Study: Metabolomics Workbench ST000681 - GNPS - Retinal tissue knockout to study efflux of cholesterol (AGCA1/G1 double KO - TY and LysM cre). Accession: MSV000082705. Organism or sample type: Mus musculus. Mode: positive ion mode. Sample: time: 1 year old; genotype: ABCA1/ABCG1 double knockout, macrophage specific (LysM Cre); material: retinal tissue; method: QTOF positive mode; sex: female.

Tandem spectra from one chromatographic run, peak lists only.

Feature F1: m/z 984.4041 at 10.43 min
BEGIN PEAKS
613.8902=0.055
616.8962=0.042
921.2926=1.000
957.3655=0.924
957.7905=0.048
961.3884=0.744
961.8195=0.103
END PEAKS

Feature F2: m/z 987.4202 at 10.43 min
BEGIN PEAKS
88.1132=0.128
615.9047=0.040
921.2927=0.771
924.3019=0.034
929.7502=0.091
957.3633=0.833
957.7693=0.060
961.3894=0.695
961.8149=0.048
984.2661=0.131
984.4005=0.194
984.8177=0.071
987.4174=1.000
END PEAKS

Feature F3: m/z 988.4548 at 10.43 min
BEGIN PEAKS
88.1140=0.246
613.8937=0.053
921.2939=1.000
929.7455=0.122
929.7788=0.053
930.7386=0.041
930.7678=0.058
957.3569=0.911
957.7897=0.054
961.3752=0.896
961.8302=0.046
984.2518=0.071
984.3661=0.055
984.4048=0.134
984.7980=0.061
END PEAKS

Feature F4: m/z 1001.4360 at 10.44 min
BEGIN PEAKS
921.2889=0.338
929.7677=0.044
930.7486=0.098
957.3635=0.269
961.3837=0.235
984.4070=0.042
987.4185=0.570
987.7333=0.062
988.4149=1.000
988.7173=0.100
1001.4257=0.083
END PEAKS

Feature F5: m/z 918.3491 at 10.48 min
BEGIN PEAKS
612.8857=0.108
613.8911=0.761
614.8978=0.113
918.3487=1.000
END PEAKS

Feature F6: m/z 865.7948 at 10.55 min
BEGIN PEAKS
549.4890=0.094
551.5049=0.571
577.5209=1.000
579.5346=0.109
850.7894=0.833
865.7979=0.202
END PEAKS

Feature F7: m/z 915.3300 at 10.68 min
BEGIN PEAKS
551.5028=0.314
565.5184=0.115
579.5354=0.187
610.8716=0.221
611.8805=0.231
612.8859=0.125
613.8881=0.051
653.5469=0.063
838.6024=0.240
838.7778=1.000
915.3252=0.911
END PEAKS

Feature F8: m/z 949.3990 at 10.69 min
BEGIN PEAKS
551.5065=0.039
610.8741=0.197
611.8811=0.211
612.8855=0.242
613.8915=0.133
644.9421=0.293
645.9520=0.152
838.6157=0.039
838.7839=0.223
915.2062=0.055
915.3341=0.794
915.6265=0.046
915.6910=0.048
915.7803=0.649
949.3942=1.000
END PEAKS

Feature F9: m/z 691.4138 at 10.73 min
BEGIN PEAKS
301.1413=0.320
413.2661=1.000
691.4141=0.303
END PEAKS

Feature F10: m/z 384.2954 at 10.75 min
BEGIN PEAKS
59.0526=0.195
117.0947=0.063
133.0991=0.084
147.1135=0.165
149.1316=0.071
159.1174=0.069
161.1349=0.174
175.1394=0.139
201.1628=0.065
203.1816=0.087
292.9840=0.089
301.1396=0.167
302.1422=0.279
302.1527=0.073
317.1146=0.308
317.1940=0.087
317.2175=0.065
324.3336=0.066
367.2690=0.318
369.2289=0.111
369.2578=0.111
369.3506=1.000
END PEAKS

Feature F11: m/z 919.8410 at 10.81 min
BEGIN PEAKS
601.5161=0.040
871.7731=1.000
893.8204=0.155
919.8394=0.181
END PEAKS

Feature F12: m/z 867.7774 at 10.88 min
BEGIN PEAKS
253.2527=0.043
579.5320=1.000
580.5356=0.993
582.1158=0.073
865.0522=0.048
END PEAKS
